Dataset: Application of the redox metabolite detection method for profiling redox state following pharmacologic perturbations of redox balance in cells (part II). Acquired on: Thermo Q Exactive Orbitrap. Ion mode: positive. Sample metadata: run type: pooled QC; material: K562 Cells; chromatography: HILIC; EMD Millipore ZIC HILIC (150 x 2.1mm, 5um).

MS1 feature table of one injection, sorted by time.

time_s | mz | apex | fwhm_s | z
1145 | 895.782 | 1.3e5 | 13 | -
1145 | 84.963 | 1.3e5 | 11 | -
1145 | 296.050 | 1.2e5 | 21 | -
1147 | 128.949 | 8.9e5 | 15 | -
1147 | 128.914 | 3.8e5 | 6 | -
1147 | 638.795 | 1.9e5 | 21 | -
1147 | 307.895 | 1.5e5 | 6 | -
1147 | 234.822 | 1.1e5 | 6 | -
1150 | 202.921 | 2.1e5 | 30 | -
1150 | 235.080 | 1.2e5 | 19 | -
1150 | 213.146 | 9.8e4 | 11 | -
1150 | 236.072 | 7.7e4 | 15 | -
1150 | 546.793 | 7.0e4 | 9 | -
1152 | 119.085 | 1.5e5 | 130 | -
1152 | 268.893 | 1.2e5 | 22 | -
1152 | 308.885 | 1.1e5 | 19 | -
1152 | 261.120 | 9.0e4 | 24 | -
1152 | 921.709 | 7.8e4 | 9 | -
1152 | 100.112 | 4.8e4 | 43 | -
1154 | 685.280 | 3.6e5 | 24 | 1
1154 | 484.895 | 1.4e5 | 21 | -
1154 | 263.146 | 7.0e4 | 13 | -
1154 | 150.026 | 5.2e4 | 11 | -
1156 | 729.244 | 3.2e5 | 24 | -
1156 | 365.125 | 1.7e5 | 28 | 2
1156 | 162.929 | 8.6e4 | 20 | -
1156 | 142.948 | 8.2e4 | 17 | -
1156 | 266.896 | 6.9e4 | 17 | -
1156 | 378.878 | 6.8e4 | 15 | -
1156 | 414.849 | 5.5e4 | 17 | -
1156 | 209.153 | 5.5e4 | 28 | -
1158 | 180.964 | 1.4e5 | 32 | -
1158 | 376.116 | 5.0e4 | 13 | -
1162 | 136.950 | 5.3e4 | 13 | -
1165 | 146.171 | 5.5e4 | 9 | -
1165 | 127.039 | 5.0e4 | 31 | -
1167 | 568.784 | 2.4e5 | 9 | -
1167 | 502.812 | 1.9e5 | 9 | -
1167 | 674.747 | 1.2e5 | 9 | -
1167 | 608.775 | 9.7e4 | 9 | -
